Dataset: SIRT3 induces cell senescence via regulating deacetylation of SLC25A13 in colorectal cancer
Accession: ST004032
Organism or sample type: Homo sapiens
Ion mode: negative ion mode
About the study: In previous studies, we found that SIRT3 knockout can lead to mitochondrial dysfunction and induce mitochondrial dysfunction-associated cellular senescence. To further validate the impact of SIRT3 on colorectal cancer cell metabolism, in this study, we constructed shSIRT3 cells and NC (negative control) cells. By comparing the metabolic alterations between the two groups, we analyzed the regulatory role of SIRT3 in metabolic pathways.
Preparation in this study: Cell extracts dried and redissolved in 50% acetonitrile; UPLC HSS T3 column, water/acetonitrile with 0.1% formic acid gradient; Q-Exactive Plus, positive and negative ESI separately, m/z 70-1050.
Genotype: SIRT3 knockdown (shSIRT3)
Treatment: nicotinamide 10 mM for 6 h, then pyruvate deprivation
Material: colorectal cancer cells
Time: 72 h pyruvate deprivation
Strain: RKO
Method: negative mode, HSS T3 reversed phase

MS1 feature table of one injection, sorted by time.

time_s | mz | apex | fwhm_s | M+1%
82 | 248.0764 | 1.8e5 | 6 | -
82 | 450.9979 | 1.7e5 | 5 | -
82 | 396.0700 | 1.7e5 | 18 | -
82 | 376.0458 | 1.7e5 | 11 | -
82 | 159.8770 | 1.6e5 | 10 | -
83 | 207.9297 | 6.5e5 | 10 | -
83 | 420.0202 | 5.3e5 | 9 | -
83 | 651.1097 | 3.3e5 | 12 | -
83 | 493.0080 | 2.3e5 | 7 | -
83 | 381.9990 | 2.1e5 | 5 | -
83 | 156.9737 | 1.9e5 | 19 | -
83 | 261.8721 | 1.9e5 | 8 | -
84 | 235.9248 | 8.2e5 | 9 | -
84 | 629.1262 | 7.1e5 | 9 | -
84 | 273.8261 | 4.6e5 | 5 | -
84 | 275.8229 | 4.0e5 | 6 | -
84 | 190.9269 | 3.9e5 | 10 | -
84 | 170.8691 | 3.0e5 | 16 | -
84 | 112.9790 | 2.7e5 | 4 | -
85 | 429.0565 | 9.7e5 | 8 | -
85 | 112.9870 | 3.9e5 | 5 | -
85 | 119.9451 | 3.8e5 | 19 | -
85 | 128.9577 | 3.2e5 | 16 | -
85 | 214.0319 | 2.0e5 | 7 | -
86 | 116.0698 | 5.0e5 | 26 | -
86 | 399.0448 | 4.6e5 | 22 | -
86 | 112.9878 | 4.4e5 | 9 | -
86 | 301.9346 | 1.9e5 | 9 | -
87 | 136.9627 | 3.3e5 | 13 | -
87 | 245.0267 | 3.3e5 | 7 | -
87 | 305.9031 | 2.3e5 | 8 | -
87 | 144.0284 | 2.3e5 | 25 | -
87 | 258.9957 | 1.9e5 | 4 | -
87 | 131.0695 | 1.7e5 | 12 | -
88 | 127.0131 | 1.4e6 | 30 | -
88 | 122.8923 | 1.2e6 | 21 | -
88 | 226.9771 | 9.3e5 | 8 | -
88 | 258.0585 | 6.3e5 | 7 | -
88 | 306.0609 | 5.4e5 | 11 | -
88 | 270.9098 | 5.3e5 | 9 | -
88 | 134.8630 | 4.5e5 | 9 | -
88 | 249.8647 | 4.0e5 | 10 | -
88 | 305.0193 | 3.7e5 | 4 | -
88 | 214.8957 | 3.4e5 | 12 | -
88 | 247.0924 | 3.2e5 | 7 | -
88 | 275.8882 | 2.7e5 | 10 | -
88 | 278.9093 | 2.3e5 | 4 | -
88 | 306.8863 | 2.2e5 | 10 | -
88 | 235.9170 | 2.1e5 | 12 | -
88 | 249.0539 | 2.1e5 | 15 | -
88 | 219.9222 | 2.0e5 | 13 | -
88 | 181.9456 | 2.0e5 | 21 | -
88 | 276.9121 | 1.7e5 | 9 | -
89 | 208.9818 | 1.7e6 | 16 | -
89 | 334.0322 | 1.6e6 | 7 | -
89 | 116.0335 | 1.5e6 | 130 | -
89 | 157.8612 | 1.1e6 | 14 | -
89 | 159.8583 | 8.0e5 | 12 | -
89 | 98.0229 | 6.4e5 | 34 | -
89 | 396.0444 | 6.1e5 | 47 | -
89 | 180.9158 | 4.9e5 | 14 | -
89 | 272.9070 | 4.3e5 | 9 | -
89 | 641.1147 | 2.9e5 | 7 | -
89 | 136.8612 | 2.6e5 | 9 | -
89 | 289.9253 | 2.6e5 | 6 | -
89 | 162.9553 | 2.6e5 | 6 | -
89 | 231.0221 | 2.4e5 | 4 | -
89 | 269.0869 | 2.3e5 | 11 | -
89 | 211.8923 | 2.2e5 | 10 | -
89 | 216.8927 | 2.0e5 | 11 | -
89 | 146.9949 | 2.0e5 | 8 | -
89 | 380.0139 | 1.9e5 | 14 | -
89 | 289.0586 | 1.9e5 | 4 | -
89 | 275.9565 | 1.9e5 | 4 | -
89 | 399.9674 | 1.9e5 | 11 | -
90 | 178.9187 | 1.7e6 | 17 | -
90 | 148.9783 | 1.2e6 | 15 | -
90 | 290.0425 | 1.0e6 | 7 | 8
90 | 166.0162 | 8.3e5 | 9 | -
90 | 132.8660 | 6.7e5 | 14 | -
90 | 192.0320 | 6.4e5 | 7 | -
90 | 187.8594 | 5.1e5 | 17 | -
90 | 251.8619 | 4.0e5 | 9 | -
90 | 208.9723 | 3.9e5 | 19 | -
90 | 224.9979 | 3.8e5 | 8 | -
90 | 288.9881 | 3.6e5 | 7 | -
90 | 217.8820 | 3.3e5 | 18 | -
90 | 308.8838 | 3.0e5 | 13 | -
90 | 112.9454 | 2.3e5 | 9 | -
90 | 506.9764 | 2.2e5 | 14 | -
90 | 147.9846 | 2.0e5 | 7 | -
90 | 89.0192 | 2.0e6 | 9 | -
90 | 269.0245 | 4.9e5 | 13 | -
90 | 124.8894 | 4.1e5 | 21 | -
90 | 225.9138 | 3.4e5 | 12 | -
90 | 125.8713 | 3.1e5 | 14 | -
90 | 127.8683 | 2.7e5 | 6 | -
90 | 88.0103 | 2.0e5 | 19 | -
91 | 117.0175 | 1.7e6 | 81 | -
91 | 91.0018 | 1.2e6 | 22 | -
91 | 354.0600 | 4.8e5 | 21 | -
91 | 119.0331 | 4.6e5 | 40 | -
91 | 200.9637 | 3.4e5 | 14 | -
91 | 231.0973 | 2.1e5 | 8 | -
92 | 131.0331 | 1.1e6 | 89 | -
92 | 144.0648 | 8.9e5 | 38 | -
92 | 129.0174 | 8.7e5 | 8 | -
92 | 100.0021 | 4.7e5 | 29 | -
92 | 171.0646 | 3.6e5 | 18 | -
92 | 302.0303 | 2.1e5 | 7 | -
92 | 145.0851 | 2.0e5 | 19 | -
92 | 248.0763 | 1.9e5 | 13 | -
93 | 189.0324 | 5.2e5 | 11 | -
93 | 322.0703 | 3.7e5 | 5 | -
93 | 134.8632 | 2.9e5 | 8 | -
93 | 519.0836 | 2.8e5 | 6 | -
93 | 420.9145 | 2.5e5 | 13 | -
94 | 275.0875 | 2.1e6 | 8 | 13
94 | 190.0164 | 1.7e6 | 8 | -
94 | 223.9167 | 1.0e6 | 22 | -
94 | 89.0179 | 8.8e5 | 14 | -
94 | 239.9115 | 5.8e5 | 15 | -
94 | 629.0569 | 4.7e5 | 10 | -
94 | 299.9537 | 3.4e5 | 12 | -
94 | 300.9359 | 2.9e5 | 16 | -
94 | 261.0719 | 2.4e5 | 8 | -
94 | 380.0485 | 2.3e5 | 7 | -
94 | 124.8927 | 2.3e5 | 4 | -
94 | 172.9840 | 2.3e5 | 10 | -
94 | 141.0175 | 2.3e5 | 6 | -
95 | 112.0385 | 1.5e6 | 10 | -
95 | 332.9598 | 8.3e5 | 11 | -
95 | 328.0785 | 5.1e5 | 10 | -
95 | 180.9192 | 3.9e5 | 15 | -
95 | 263.0075 | 3.6e5 | 6 | -
95 | 189.8565 | 3.3e5 | 13 | -
95 | 141.9107 | 2.8e5 | 7 | -
95 | 190.9479 | 2.8e5 | 8 | -
95 | 148.0611 | 2.7e5 | 6 | -
95 | 187.9760 | 2.4e5 | 12 | -
95 | 196.0269 | 2.3e5 | 7 | -
96 | 202.0398 | 8.1e5 | 18 | -
96 | 267.9433 | 5.8e5 | 15 | -
96 | 322.1132 | 5.1e5 | 8 | -
96 | 203.0658 | 4.8e5 | 10 | -
96 | 374.0036 | 4.5e5 | 15 | -
96 | 229.0471 | 3.9e5 | 5 | -
96 | 325.0063 | 3.0e5 | 12 | -
96 | 153.0539 | 2.9e5 | 7 | -
97 | 146.9642 | 4.4e5 | 25 | -
97 | 103.0018 | 3.8e5 | 7 | -
97 | 303.9348 | 3.2e5 | 11 | -
97 | 275.9869 | 2.6e5 | 8 | -
97 | 256.0581 | 2.6e5 | 10 | -
97 | 327.9277 | 2.4e5 | 6 | -
98 | 158.0441 | 2.0e6 | 7 | -
98 | 186.0439 | 9.1e5 | 13 | -
98 | 234.9744 | 9.0e5 | 16 | -
98 | 217.0815 | 7.4e5 | 23 | -
98 | 343.9797 | 6.1e5 | 15 | -
98 | 306.9345 | 4.2e5 | 10 | -
98 | 197.0414 | 3.3e5 | 8 | -
98 | 135.0487 | 3.3e5 | 7 | -
98 | 146.0231 | 2.8e5 | 8 | -
99 | 232.9743 | 1.8e6 | 17 | -
99 | 227.9718 | 1.6e6 | 19 | -
99 | 179.0544 | 1.4e6 | 11 | -
99 | 229.9511 | 1.3e6 | 23 | -
99 | 243.9668 | 1.1e6 | 12 | -
99 | 224.0775 | 8.2e5 | 7 | -
99 | 278.9798 | 7.3e5 | 18 | -
99 | 217.0106 | 6.9e5 | 19 | -
99 | 123.9446 | 5.4e5 | 13 | -
99 | 170.0222 | 5.3e5 | 9 | -
99 | 323.0073 | 4.9e5 | 24 | -
99 | 99.9239 | 4.7e5 | 16 | -
99 | 293.9923 | 4.2e5 | 5 | -
99 | 364.0807 | 3.8e5 | 14 | -
99 | 406.9765 | 2.8e5 | 6 | -
99 | 203.0126 | 2.5e5 | 8 | -
99 | 330.0624 | 2.3e5 | 5 | -
100 | 188.9476 | 1.2e6 | 23 | -
100 | 155.0081 | 9.9e5 | 15 | -
100 | 248.0177 | 8.9e5 | 12 | -
100 | 150.0461 | 4.9e5 | 7 | -
100 | 277.9829 | 4.5e5 | 5 | -
100 | 236.9700 | 4.2e5 | 9 | -
100 | 295.9920 | 3.8e5 | 7 | -
100 | 241.0698 | 3.1e5 | 11 | -
100 | 286.0157 | 2.8e5 | 7 | -
101 | 151.0374 | 1.6e6 | 11 | -
101 | 229.9708 | 8.2e5 | 12 | -
101 | 187.1072 | 6.5e5 | 7 | -
101 | 328.9603 | 6.2e5 | 13 | -
101 | 135.0295 | 3.7e5 | 28 | -
101 | 470.9999 | 3.5e5 | 7 | -
101 | 307.0328 | 3.4e5 | 6 | -
101 | 234.9133 | 2.8e5 | 12 | -
102 | 332.1087 | 1.6e6 | 9 | -
102 | 262.0546 | 1.6e6 | 10 | -
